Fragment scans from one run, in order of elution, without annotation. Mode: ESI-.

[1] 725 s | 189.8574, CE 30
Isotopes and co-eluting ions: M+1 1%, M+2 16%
        mz      Abund
    61.987         15
   143.864        100
   161.875         50
   189.857         16

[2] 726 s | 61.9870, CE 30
        mz      Abund
    61.987        100

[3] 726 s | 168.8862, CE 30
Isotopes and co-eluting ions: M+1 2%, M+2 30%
        mz      Abund
    61.987         10
   122.893        100

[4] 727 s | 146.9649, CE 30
        mz      Abund
    61.987        100

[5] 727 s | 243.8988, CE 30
        mz      Abund
    61.987        100
   103.919          8
   105.924          3
   149.912          3
   151.915          4
   197.906         44
   215.920          8
   243.899         39

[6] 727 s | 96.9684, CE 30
        mz      Abund
    78.958        100
    96.968         16

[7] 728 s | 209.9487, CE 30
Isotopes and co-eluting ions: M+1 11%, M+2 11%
        mz      Abund
    61.987        100
   209.949         72

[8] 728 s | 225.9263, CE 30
        mz      Abund
    61.987        100
   225.926         65

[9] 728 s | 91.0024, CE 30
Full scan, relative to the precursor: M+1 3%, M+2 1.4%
        mz      Abund
    53.598        100
    56.243         65
    75.646         67
    85.350         63

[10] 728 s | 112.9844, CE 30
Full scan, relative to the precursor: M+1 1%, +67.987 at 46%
        mz      Abund
    68.994        100
    89.605         88

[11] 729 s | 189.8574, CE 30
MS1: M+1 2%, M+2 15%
        mz      Abund
    61.987         16
   143.864        100
   161.875         49
   189.858         14

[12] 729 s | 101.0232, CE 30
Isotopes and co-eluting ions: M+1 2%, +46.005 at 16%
        mz      Abund
    59.013        100
    62.956         17
    73.028         78
   101.023         37

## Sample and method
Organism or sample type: Arabidopsis thaliana
Instrument: Thermo Q Exactive HF hybrid Orbitrap
Preparation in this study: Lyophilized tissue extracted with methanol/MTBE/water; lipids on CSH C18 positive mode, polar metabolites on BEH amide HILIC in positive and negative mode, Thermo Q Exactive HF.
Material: plant tissue
Method: HILIC amide, negative mode
Study: Arabidopsis Nit1 knockout metabolomics
